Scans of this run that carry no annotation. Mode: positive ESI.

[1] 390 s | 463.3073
moz = [120.0745, 185.0061, 186.1243, 201.1633, 252.0067, 276.1656, 386.0485, 399.0563, 420.2570, 463.3051]
int = [1127, 1009, 1365, 1187, 950, 1187, 891, 891, 1157, 10000]

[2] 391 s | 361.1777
moz = [91.0742, 167.0826, 193.1136, 241.0422, 281.2493, 328.2690, 353.8667, 359.1444, 359.2304, 361.1771]
int = [1152, 1085, 1051, 1017, 949, 881, 983, 1051, 1119, 10000]

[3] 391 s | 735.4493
moz = [175.1384, 284.0584, 371.1527, 388.1201, 437.1585, 677.3524, 689.4313, 719.4529, 731.5064, 735.4499]
int = [859, 774, 802, 1003, 1146, 888, 859, 1060, 945, 10000]

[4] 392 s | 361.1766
moz = [95.0143, 209.1912, 218.8684, 263.0139, 317.2077, 319.9878, 342.2466, 353.3167, 359.2652, 361.1774]
int = [941, 1160, 1285, 847, 847, 972, 941, 1285, 1567, 10000]

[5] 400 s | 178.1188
moz = [114.9765, 119.0489, 150.0139, 155.9754, 178.1219]
int = [549, 1538, 366, 568, 10000]

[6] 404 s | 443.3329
moz = [133.0844, 137.0979, 203.0769, 233.0589, 291.2154, 314.1425, 383.2792, 389.1924, 441.2860, 443.3380]
int = [742, 557, 536, 577, 639, 660, 557, 598, 887, 10000]

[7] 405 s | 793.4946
moz = [86.0978, 87.0427, 270.2311, 285.1568, 415.1903, 500.9978, 747.4891, 789.5408, 790.5338, 793.4930]
int = [964, 1061, 900, 933, 900, 900, 1929, 1061, 964, 10000]

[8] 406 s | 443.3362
moz = [80.9500, 115.0775, 137.1367, 166.9962, 197.0483, 255.9548, 285.9741, 382.8186, 395.1738, 443.3357]
int = [579, 561, 651, 1410, 506, 506, 543, 561, 615, 10000]

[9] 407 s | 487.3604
moz = [165.0088, 173.0892, 197.1343, 242.2936, 321.2415, 393.9418, 400.2122, 440.7733, 453.0733, 487.3620]
int = [457, 536, 410, 410, 457, 441, 441, 472, 457, 10000]

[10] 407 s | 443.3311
moz = [122.0995, 154.9908, 166.9965, 183.9765, 201.0032, 258.9275, 260.9548, 290.9652, 403.0160, 443.3360]
int = [490, 584, 442, 348, 395, 474, 363, 363, 411, 10000]

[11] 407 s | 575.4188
moz = [187.0811, 204.0931, 229.1362, 242.2544, 242.2768, 293.1961, 400.9756, 420.8795, 572.0449, 575.4203]
int = [850, 968, 762, 909, 1642, 880, 909, 880, 1115, 10000]

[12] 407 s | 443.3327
moz = [109.0979, 142.9491, 163.1215, 173.0139, 194.1186, 200.0175, 381.0889, 424.3617, 434.2414, 443.3333]
int = [584, 690, 478, 620, 496, 460, 496, 531, 974, 10000]

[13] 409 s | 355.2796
moz = [75.0269, 89.0419, 95.0153, 101.0420, 115.0774, 182.0813, 331.3024, 332.3144, 349.3135, 355.2810]
int = [457, 335, 324, 368, 502, 424, 1552, 536, 391, 10000]

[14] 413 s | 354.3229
moz = [75.0288, 95.0157, 117.0718, 147.0829, 273.2169, 313.2917, 331.3019, 332.2960, 349.3180, 354.3221]
int = [1191, 1056, 1011, 1191, 1078, 3394, 10000, 1528, 1865, 5303]

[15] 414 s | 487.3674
moz = [86.1039, 128.9522, 249.2533, 260.9869, 271.0050, 300.8961, 355.2018, 442.2926, 459.8785, 487.3620]
int = [551, 593, 530, 635, 720, 1165, 890, 551, 551, 10000]

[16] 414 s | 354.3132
moz = [77.0029, 80.0187, 95.0164, 107.0529, 125.0611, 147.0850, 313.2893, 331.3036, 332.3080, 349.3134]
int = [1322, 848, 1346, 748, 997, 1322, 3066, 10000, 1022, 2717]

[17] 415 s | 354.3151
moz = [117.0757, 124.0818, 147.1326, 212.1664, 313.2906, 331.3060, 332.3073, 343.1877, 349.3134, 354.3199]
int = [2057, 1675, 1722, 1627, 2009, 10000, 8706, 1578, 3015, 6460]

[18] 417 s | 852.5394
moz = [416.7512, 506.8349, 632.1001, 670.0269, 689.4561, 719.0932, 747.5340, 805.5368, 850.5023, 852.5328]
int = [3976, 4319, 3863, 5000, 5113, 4432, 4091, 3635, 4204, 10000]

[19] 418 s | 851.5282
moz = [303.0220, 343.9452, 524.4959, 787.1605, 805.5174, 847.5801, 848.6163, 849.4958, 849.5725, 851.5404]
int = [818, 679, 638, 878, 1058, 1078, 858, 679, 1018, 10000]

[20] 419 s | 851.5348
moz = [177.0097, 221.1255, 268.9285, 708.1837, 774.2596, 805.5304, 806.5239, 847.5893, 848.6080, 851.5357]
int = [418, 378, 445, 404, 431, 647, 970, 714, 944, 10000]

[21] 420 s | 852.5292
moz = [89.0561, 233.1840, 247.0944, 326.1002, 345.2547, 510.1993, 805.5385, 806.5281, 823.5824, 850.5099]
int = [4729, 4595, 4324, 4729, 7571, 5137, 10000, 5000, 5405, 4729]

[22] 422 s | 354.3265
moz = [77.0047, 89.0313, 93.0387, 117.0749, 201.1819, 246.8863, 313.2852, 331.2994, 332.3048, 350.3139]
int = [2404, 1923, 3894, 2693, 2212, 1923, 2212, 10000, 5479, 2115]

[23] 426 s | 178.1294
moz = [119.0515, 151.1309, 154.9601, 166.0282]
int = [10000, 1883, 3294, 2117]

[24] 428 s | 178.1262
moz = [120.0517]
int = [10000]

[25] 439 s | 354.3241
moz = [77.0054, 99.0600, 107.0512, 117.0830, 313.2951, 331.2989, 332.3043, 333.3049, 349.3128, 354.3193]
int = [2744, 1072, 1324, 1167, 1262, 10000, 1230, 1199, 2177, 5869]

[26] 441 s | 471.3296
moz = [212.9954, 250.9678, 284.1092, 348.2768, 434.2144, 449.1086, 469.2438, 469.3140, 469.3846, 471.3342]
int = [671, 549, 640, 671, 915, 610, 854, 671, 732, 10000]

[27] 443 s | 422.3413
moz = [146.9828, 195.1255, 199.0474, 203.0424, 221.0621, 239.1497, 321.1446, 331.2798, 378.3434, 405.9276]
int = [4951, 2886, 2783, 3608, 3299, 4745, 10000, 3299, 2783, 2886]

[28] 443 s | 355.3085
moz = [101.0424, 118.0732, 131.0844, 314.2906, 329.2911, 331.3006, 332.3024, 338.3426, 349.3081, 353.2736]
int = [1562, 1459, 1805, 1528, 1597, 10000, 2291, 1979, 2952, 2084]

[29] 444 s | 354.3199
moz = [77.0060, 93.0356, 131.0877, 139.1526, 145.1064, 313.2923, 331.3027, 332.3066, 349.3185, 354.3154]
int = [3225, 2544, 2307, 1124, 1479, 2959, 10000, 1953, 4409, 2810]

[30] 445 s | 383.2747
moz = [97.0149, 109.0995, 117.9944, 143.0122, 166.0284, 179.1785, 338.3399, 360.8539, 381.3328, 383.2775]
int = [797, 694, 643, 1799, 668, 720, 643, 668, 2211, 10000]

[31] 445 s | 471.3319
moz = [87.0418, 151.1097, 182.9886, 195.0784, 256.9325, 353.2389, 425.1740, 425.9766, 469.3058, 471.3301]
int = [728, 631, 558, 558, 583, 777, 607, 971, 922, 10000]

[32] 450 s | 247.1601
moz = [116.9678, 124.0873, 125.0905, 148.0852, 166.1096, 188.2439, 201.0951, 206.1420, 207.1372, 221.1472]
int = [524, 10000, 666, 1119, 397, 468, 510, 694, 411, 581]

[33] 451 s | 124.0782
moz = [83.0591]
int = [10000]

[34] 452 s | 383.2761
moz = [117.0910, 160.9479, 184.0789, 309.1812, 331.2596, 361.9859, 365.2162, 381.2589, 381.3223, 383.2783]
int = [731, 710, 667, 710, 968, 624, 1097, 817, 1333, 10000]

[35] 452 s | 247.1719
moz = [124.0865, 148.0870, 149.0898, 157.0993, 189.1164, 206.1307, 212.1508, 221.1542, 247.1725]
int = [10000, 981, 439, 439, 522, 647, 1064, 647, 1711]

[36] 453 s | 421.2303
moz = [99.0773, 198.1295, 211.1302, 259.1350, 264.2645, 321.0967, 321.1488, 402.1970, 421.2366]
int = [536, 565, 1042, 893, 655, 774, 1310, 714, 10000]

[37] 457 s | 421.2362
moz = [85.1040, 87.0410, 127.1464, 139.0477, 146.9827, 203.0383, 322.1477, 392.0625, 406.3293, 421.2360]
int = [743, 769, 667, 692, 1384, 897, 1333, 1102, 564, 10000]

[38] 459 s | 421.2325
moz = [119.0864, 141.0874, 146.9756, 147.9888, 184.8885, 239.1495, 304.8435, 321.1404, 390.2353, 421.2350]
int = [555, 417, 995, 602, 509, 417, 486, 3125, 440, 10000]

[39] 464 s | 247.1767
moz = [84.0622, 124.0870, 125.0910, 144.9802, 148.0853, 189.1104, 203.1384, 206.1392, 207.1429, 230.0641]
int = [546, 10000, 1274, 431, 596, 397, 811, 1259, 480, 414]

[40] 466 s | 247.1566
moz = [102.0575, 124.0861, 125.0927, 148.0898, 165.1142, 168.9851, 189.1100, 203.1371, 212.1410, 221.1476]
int = [735, 10000, 1838, 1936, 1152, 637, 662, 613, 809, 662]

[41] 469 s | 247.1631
moz = [99.0820, 124.0871, 125.0887, 148.0863, 165.1106, 189.1166, 206.1465, 212.1441, 221.1505, 245.1069]
int = [722, 10000, 1805, 1129, 700, 1467, 1265, 1377, 2371, 745]

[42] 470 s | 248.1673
moz = [124.0855, 131.9768, 158.0838, 190.0045, 205.1990, 206.1366, 212.1445, 221.1369, 230.1387, 248.1679]
int = [10000, 643, 941, 941, 569, 2030, 495, 916, 718, 1039]

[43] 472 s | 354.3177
moz = [93.0391, 95.0143, 117.0715, 131.0893, 313.2871, 331.2717, 331.3036, 332.3111, 349.3135, 354.3196]
int = [1552, 1150, 2281, 2354, 1313, 803, 10000, 2208, 2007, 7593]

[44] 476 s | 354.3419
moz = [79.0192, 95.0172, 121.1054, 131.0917, 135.0846, 149.1012, 310.3216, 313.2932, 331.3015, 332.3067]
int = [733, 890, 803, 1187, 908, 1222, 1012, 2217, 10000, 873]

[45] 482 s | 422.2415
moz = [112.1283, 140.9581, 146.9825, 163.0216, 164.9919, 221.0557, 224.1235, 321.1434, 332.1713, 422.2410]
int = [1793, 1626, 5794, 1125, 1084, 1333, 1417, 6838, 1084, 10000]

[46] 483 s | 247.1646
moz = [105.0710, 124.0653, 124.0866, 125.0891, 148.0856, 166.1171, 189.1154, 206.1335, 222.9002, 247.1608]
int = [474, 536, 10000, 619, 639, 763, 1196, 1113, 433, 825]

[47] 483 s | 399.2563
moz = [83.0838, 101.0960, 135.9646, 199.0735, 299.1595, 300.1682, 344.1982, 374.2640, 397.2903, 399.2526]
int = [891, 3098, 749, 9370, 10000, 1538, 627, 607, 729, 8848]

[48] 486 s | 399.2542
moz = [98.9853, 101.0963, 124.9971, 143.0116, 199.0715, 200.0753, 243.0956, 299.1613, 300.1633, 399.2520]
int = [605, 2825, 933, 1210, 4880, 479, 492, 10000, 492, 6987]

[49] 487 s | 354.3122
moz = [95.0154, 117.0710, 131.0897, 147.0811, 313.2938, 331.3063, 332.3056, 332.9207, 350.3117, 354.3151]
int = [1236, 2292, 1268, 894, 2617, 10000, 1968, 781, 992, 5381]

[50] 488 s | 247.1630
moz = [124.0863, 125.0854, 148.0784, 165.1107, 171.0765, 186.0612, 189.1018, 203.1781, 221.1512, 230.1431]
int = [10000, 1041, 360, 810, 424, 309, 514, 373, 514, 424]

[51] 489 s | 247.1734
moz = [124.0864, 125.0754, 148.0835, 151.0723, 165.1167, 221.1481, 223.0654, 228.8365, 247.1724]
int = [10000, 698, 2413, 668, 581, 727, 610, 552, 1511]

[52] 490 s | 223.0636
moz = [91.0576, 132.9615, 137.9676, 141.9333, 151.9755, 155.9725, 160.9596, 200.9742, 203.8849, 209.0126]
int = [4444, 4127, 10000, 4287, 4604, 7462, 3970, 6351, 4761, 4287]

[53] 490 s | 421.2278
moz = [113.1351, 129.0878, 146.9803, 183.2069, 221.0537, 223.0630, 321.1401, 322.1521, 347.9597, 421.2333]
int = [299, 215, 757, 243, 486, 299, 2000, 196, 271, 10000]

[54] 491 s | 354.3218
moz = [75.0275, 77.0051, 78.0037, 131.0898, 313.2910, 331.3038, 332.3195, 349.3098, 350.3229, 354.3231]
int = [1295, 1324, 1155, 1577, 2000, 10000, 2113, 4451, 1155, 4619]

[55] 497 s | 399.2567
moz = [98.9831, 101.0969, 107.0659, 143.0084, 199.0730, 225.0980, 243.1056, 263.1670, 299.1630, 300.1606]
int = [950, 2332, 528, 910, 5571, 325, 617, 325, 10000, 739]

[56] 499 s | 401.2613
moz = [94.1324, 101.0955, 143.0126, 156.8539, 199.0729, 299.1617, 300.1617, 359.3678, 399.2534, 399.3078]
int = [455, 2466, 923, 430, 9307, 8584, 2440, 468, 10000, 1530]

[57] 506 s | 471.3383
moz = [201.1020, 216.0126, 228.9944, 305.8054, 338.2676, 340.7772, 361.2544, 367.1176, 451.3175, 468.3643]
int = [6483, 8373, 6483, 6756, 8916, 8105, 9184, 6483, 10000, 6214]

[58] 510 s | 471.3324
moz = [116.0633, 150.0176, 195.1404, 237.0225, 278.9177, 408.3052, 427.2676, 445.4024, 469.3341, 471.3259]
int = [1051, 732, 796, 988, 1019, 892, 732, 1051, 1528, 10000]

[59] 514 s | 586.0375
moz = [243.9431, 267.9409, 274.9306, 331.9495, 333.0023, 392.0400, 393.9639, 558.0229, 559.0284, 586.0417]
int = [895, 1238, 1147, 895, 1101, 803, 1009, 6099, 1055, 10000]

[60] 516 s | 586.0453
moz = [212.9150, 243.9397, 264.9341, 310.9549, 343.2593, 391.9816, 456.0136, 467.8433, 558.0201, 586.0472]
int = [931, 1149, 792, 713, 732, 713, 1149, 753, 6235, 10000]

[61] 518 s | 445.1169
moz = [149.0233, 284.9933, 287.2428, 299.1700, 359.0269, 360.0309, 399.2508, 400.2482, 429.0884, 443.3314]
int = [3482, 2721, 2153, 4113, 10000, 3166, 9874, 3037, 3418, 5189]

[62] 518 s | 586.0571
moz = [243.9435, 246.9196, 287.9476, 309.9528, 311.9503, 331.9561, 415.2585, 558.0156, 582.8690, 586.0490]
int = [808, 700, 1113, 862, 736, 1274, 934, 6304, 808, 10000]

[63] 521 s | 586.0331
moz = [212.9138, 246.9191, 288.9407, 289.9337, 290.9279, 329.9582, 351.7213, 351.9705, 475.9942, 558.0166]
int = [1516, 1295, 1405, 1516, 1129, 1874, 1185, 1129, 1129, 10000]

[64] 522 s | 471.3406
moz = [89.0558, 155.0202, 173.0060, 185.8881, 190.9067, 213.0070, 291.7241, 427.3106, 433.2983, 469.1999]
int = [3872, 4034, 4034, 5487, 5000, 3549, 4842, 4517, 3872, 10000]

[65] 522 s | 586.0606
moz = [147.9548, 177.1244, 186.2259, 205.0186, 227.9633, 243.9443, 377.3238, 413.9728, 475.9971, 558.0175]
int = [759, 868, 759, 868, 803, 1345, 889, 1779, 2539, 10000]

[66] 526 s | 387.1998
moz = [135.1160, 179.9806, 317.0989, 339.3450, 341.1902, 348.8783, 374.2579, 385.2520, 385.2894, 387.2020]
int = [628, 884, 953, 558, 1070, 605, 651, 2047, 3069, 10000]

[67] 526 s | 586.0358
moz = [175.1333, 254.9259, 332.9414, 413.9694, 455.9761, 475.9983, 558.0192, 559.0250, 560.0168, 586.0445]
int = [1257, 1022, 1061, 806, 1296, 2024, 9487, 1041, 1238, 10000]

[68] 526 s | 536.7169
moz = [175.1299, 186.1244, 215.1441, 225.0490, 233.1819, 244.1595, 244.7513, 282.2774, 283.2838, 284.0243]
int = [1305, 1740, 1171, 1204, 2408, 1171, 1204, 10000, 1438, 1271]

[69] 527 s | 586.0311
moz = [241.9447, 298.3096, 326.2838, 393.9762, 411.9789, 475.9973, 496.0182, 558.0111, 559.0181, 582.8696]
int = [1612, 1147, 1011, 1475, 1339, 3963, 1093, 10000, 1667, 1448]

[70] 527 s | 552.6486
moz = [87.0436, 99.0820, 100.0844, 117.0887, 233.1742, 240.1658, 254.2823, 387.2237, 550.6268, 550.8260]
int = [673, 898, 648, 748, 748, 723, 723, 823, 10000, 673]

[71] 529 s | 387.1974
moz = [81.0687, 122.0975, 239.1111, 338.3744, 341.1632, 342.2134, 385.2593, 385.2978, 385.3463, 387.1996]
int = [787, 964, 710, 736, 736, 787, 2284, 710, 812, 10000]

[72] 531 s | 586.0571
moz = [87.0439, 117.0920, 272.9402, 290.9336, 393.9685, 455.9939, 476.0014, 558.0187, 583.3501, 583.9267]
int = [1617, 1422, 1103, 1078, 1666, 1593, 1544, 10000, 931, 1177]

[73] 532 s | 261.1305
moz = [85.0298, 113.9609, 190.0729, 190.8746, 206.0825, 207.0932, 217.0763, 219.0898, 226.8990, 261.1310]
int = [909, 909, 1305, 1028, 1660, 1067, 1028, 1107, 948, 10000]

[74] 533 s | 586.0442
moz = [87.0425, 212.9180, 243.9410, 254.9252, 311.9716, 455.9849, 544.8582, 558.0173, 583.9003, 586.0456]
int = [1118, 1232, 1232, 1719, 1376, 1805, 1146, 9912, 1289, 10000]

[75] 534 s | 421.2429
moz = [99.1182, 161.0834, 221.0638, 223.1218, 321.1445, 322.1470, 341.2854, 362.0500, 397.3095, 419.2692]
int = [1730, 2973, 2595, 1568, 10000, 2324, 1405, 1946, 2216, 3783]

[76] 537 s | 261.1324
moz = [94.0415, 122.1026, 178.1018, 205.0775, 217.1480, 219.0934, 233.0704, 235.0862, 243.1038, 261.1307]
int = [838, 946, 730, 865, 865, 1135, 730, 1298, 892, 10000]

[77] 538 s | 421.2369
moz = [123.1531, 149.0221, 190.8958, 203.0502, 221.0569, 261.1757, 283.1779, 321.1422, 359.1004, 421.2328]
int = [416, 451, 399, 555, 1161, 416, 399, 659, 520, 10000]

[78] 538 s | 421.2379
moz = [154.1739, 160.9111, 195.1192, 203.0391, 321.1470, 322.1430, 377.3245, 419.2715, 419.3010, 421.2349]
int = [515, 365, 536, 386, 1781, 665, 429, 483, 343, 10000]

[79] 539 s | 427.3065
moz = [77.0105, 125.1336, 149.0438, 170.0909, 283.8635, 291.0526, 325.0363, 336.3298, 388.1285, 427.3036]
int = [966, 779, 592, 717, 717, 654, 717, 872, 810, 10000]

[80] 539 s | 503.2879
moz = [139.0199, 176.9929, 190.9015, 235.0337, 244.1553, 316.7479, 436.2598, 501.3633, 501.5083, 503.2817]
int = [712, 792, 844, 792, 871, 871, 712, 2058, 950, 10000]

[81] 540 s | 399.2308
moz = [83.0840, 101.0947, 102.0995, 143.0087, 199.0737, 200.0733, 299.1075, 299.1628, 300.1633, 397.3190]
int = [560, 2453, 400, 481, 5153, 364, 371, 10000, 925, 378]

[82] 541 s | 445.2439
moz = [101.0993, 143.0170, 177.0681, 180.9252, 199.0739, 399.2323, 400.2411, 443.2922, 443.3292, 445.2419]
int = [982, 952, 982, 1012, 2173, 2500, 1071, 2440, 4136, 10000]

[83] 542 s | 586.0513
moz = [81.0302, 125.9859, 421.2296, 455.9915, 531.2529, 558.0163, 559.0172, 582.8764, 583.3832, 584.3842]
int = [2442, 2074, 2120, 2719, 2257, 10000, 3087, 2719, 2673, 2534]

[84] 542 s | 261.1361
moz = [102.0531, 161.1019, 189.0938, 191.0035, 205.0813, 223.0261, 233.0770, 236.0723, 255.8820]
int = [7567, 5405, 8107, 6214, 4865, 9461, 10000, 5135, 4865]

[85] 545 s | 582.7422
moz = [81.0318, 89.0608, 117.0897, 273.1869, 280.3022, 282.2748, 297.2866, 413.9720, 558.0168, 579.5382]
int = [2463, 2463, 3162, 2979, 2646, 3125, 2206, 2059, 10000, 2427]

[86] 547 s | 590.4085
moz = [87.0434, 99.0798, 175.1318, 310.3071, 333.1494, 384.7560, 587.0490, 588.3832, 588.5513, 590.4036]
int = [1771, 2118, 1979, 2673, 1562, 1909, 1528, 1875, 2500, 10000]

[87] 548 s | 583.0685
moz = [117.0916, 215.1433, 233.1744, 247.8287, 429.3001, 455.9880, 475.9900, 494.0119, 558.0218, 579.9146]
int = [6194, 3981, 5572, 3628, 3892, 3450, 4247, 3272, 10000, 3097]

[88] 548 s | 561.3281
moz = [87.0498, 205.7779, 281.3011, 282.2797, 515.3319, 559.2903, 559.3835, 559.4495, 559.5101, 561.3268]
int = [856, 953, 831, 2347, 1833, 1125, 10000, 1125, 1443, 8901]

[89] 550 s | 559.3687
moz = [87.0455, 107.0746, 108.0891, 123.0831, 190.9025, 217.0298, 262.2578, 383.2870, 469.3097, 557.4039]
int = [7414, 6896, 5690, 6724, 10000, 7071, 6205, 6205, 7071, 9657]

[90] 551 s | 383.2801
moz = [97.1031, 111.1174, 175.1324, 235.1121, 323.2631, 338.3451, 340.3558, 340.8061, 381.2255, 383.2782]
int = [1133, 809, 874, 1068, 906, 3884, 874, 874, 1942, 10000]

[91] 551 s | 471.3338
moz = [119.0001, 121.0986, 134.0869, 153.0017, 198.1082, 291.2475, 411.0570, 452.8472, 468.3316, 471.3308]
int = [1039, 831, 805, 649, 883, 675, 675, 675, 857, 10000]

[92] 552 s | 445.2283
moz = [107.9649, 190.0538, 199.0752, 299.1640, 307.1237, 380.8414, 399.2397, 400.2751, 443.2919, 443.3360]
int = [1940, 1637, 2970, 2122, 1758, 1515, 6669, 2910, 3456, 10000]

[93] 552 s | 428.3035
moz = [90.9759, 167.0704, 181.0932, 207.1048, 285.8170, 300.8076, 324.2707, 385.1516, 409.9882, 428.3085]
int = [5456, 4851, 3484, 8484, 4093, 3637, 4547, 4242, 3789, 10000]

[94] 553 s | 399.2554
moz = [83.0841, 98.9830, 101.0960, 109.0630, 143.0094, 199.0738, 243.1056, 299.1638, 353.2329, 397.2371]
int = [773, 1586, 3447, 483, 745, 8662, 869, 10000, 662, 538]

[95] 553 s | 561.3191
moz = [87.0470, 175.1317, 281.2984, 282.2837, 310.3135, 457.2729, 515.3204, 559.3853, 559.5183, 561.3270]
int = [978, 1061, 1425, 2151, 4275, 2039, 2542, 8550, 2515, 10000]

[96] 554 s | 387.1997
moz = [83.0840, 89.0587, 168.0768, 212.1270, 339.3350, 340.3466, 341.1994, 385.2586, 385.3288, 387.1939]
int = [1613, 699, 833, 618, 618, 779, 1639, 2393, 914, 10000]

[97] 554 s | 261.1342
moz = [97.0676, 135.0798, 156.1067, 231.1746, 231.8987, 236.8897, 236.9124, 245.0997, 245.1535, 261.1313]
int = [914, 837, 914, 710, 635, 660, 584, 406, 584, 10000]

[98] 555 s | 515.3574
moz = [87.0458, 126.0634, 155.0977, 162.9449, 199.0660, 325.0778, 399.2494, 507.4276, 512.2903, 515.3572]
int = [906, 961, 989, 1263, 1016, 906, 1181, 879, 1016, 10000]

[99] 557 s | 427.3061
moz = [122.0312, 126.1038, 134.0954, 175.1330, 191.0655, 234.8279, 239.1383, 255.2721, 425.3757, 427.3030]
int = [754, 812, 1218, 1449, 812, 870, 724, 724, 754, 10000]

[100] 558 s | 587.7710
moz = [115.0773, 117.0901, 146.1120, 190.9024, 204.1538, 287.9492, 413.9749, 558.0184, 585.9178, 586.0493]
int = [656, 1897, 1270, 699, 627, 784, 1127, 2710, 784, 10000]

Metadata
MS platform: maXis
Study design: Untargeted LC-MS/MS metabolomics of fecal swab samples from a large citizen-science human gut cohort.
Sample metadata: run type: blank
Data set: AmericanGut3K dataset
Tags: Fecal
